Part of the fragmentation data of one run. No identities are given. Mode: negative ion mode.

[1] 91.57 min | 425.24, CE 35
strong (>30%): 407.45 381.35
medium (5-30%): 389.11 383.27 406.69 367.32 345.47 363.95 347.12 379.32 335.31 353.57 327.43 409.45 319.63 389.75 269.37 351.26 329.07 245.09 397.41 337.13

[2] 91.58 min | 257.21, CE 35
strong (>30%): 239.17 211.30 241.31 213.26
medium (5-30%): 221.08 197.07 222.20 195.31 166.95 199.02 201.55 227.33 237.48 133.14 186.14
weak (<5%): 184.93 190.06 173.16 202.69 130.20 240.02 103.13

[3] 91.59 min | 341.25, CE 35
strong (>30%): 178.89 323.25 297.37
medium (5-30%): 325.26 160.95 142.95 118.95 112.98 305.21 131.01 279.21
weak (<5%): 184.06 313.22 184.99 298.45 309.14 295.30 255.43 183.13 242.95 130.39 149.18

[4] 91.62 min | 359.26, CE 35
strong (>30%): 341.41
weak (<5%): 343.33

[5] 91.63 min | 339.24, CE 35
strong (>30%): 321.25 183.03
medium (5-30%): 323.28 271.22 295.28 184.05 196.95
weak (<5%): 211.02 268.61 275.56 339.33 309.47 253.05 267.33 294.17 297.08 225.21 322.19 255.33 274.94

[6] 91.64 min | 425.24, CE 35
strong (>30%): 407.31
medium (5-30%): 363.63 381.42 367.19 353.15 405.03 379.31 265.21 337.44 327.25 357.45 396.78 341.31 241.34 365.23 200.98 279.52 309.01 392.35 311.48 388.95 369.48

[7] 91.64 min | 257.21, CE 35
strong (>30%): 239.09 211.28 213.19
medium (5-30%): 241.18 221.68 195.21 214.92 202.84 239.96 229.04 167.17 158.79 168.99
weak (<5%): 143.18 94.96 108.61 220.91 171.10 173.28 210.17 161.20

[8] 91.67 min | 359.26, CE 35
strong (>30%): 341.32
weak (<5%): 343.32

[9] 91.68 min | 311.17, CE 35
strong (>30%): 182.95 249.14 293.17
medium (5-30%): 311.30 247.26 267.14 184.00 197.07 198.13
weak (<5%): 170.03 211.16 168.69

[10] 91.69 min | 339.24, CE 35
strong (>30%): 321.24 182.96 323.33
medium (5-30%): 275.30 271.38 184.02 339.44 293.26 197.14 198.05 281.16 295.21
weak (<5%): 245.13 311.23 170.11 268.25 291.20 142.92 279.21 144.85

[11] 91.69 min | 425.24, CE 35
strong (>30%): 407.41 381.31
medium (5-30%): 408.58 379.48 365.16 389.13 327.40 328.13 219.10 363.76 305.20 155.07 307.44 323.31 345.59 367.13 341.07 356.96 381.94 298.88 351.24
weak (<5%): 167.92

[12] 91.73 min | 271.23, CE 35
strong (>30%): 253.19 225.30 197.12
medium (5-30%): 227.13 235.26 209.23 243.01 155.03 151.08
weak (<5%): 255.21 211.30 251.47 192.83 165.11 227.97 203.15

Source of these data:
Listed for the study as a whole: food metagenome, blank sample
Instrument: LTQ-FT (Thermo Fisher Scientific)
Run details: organism: food metagenome; food: Lactic acid bacteria beverages
Title: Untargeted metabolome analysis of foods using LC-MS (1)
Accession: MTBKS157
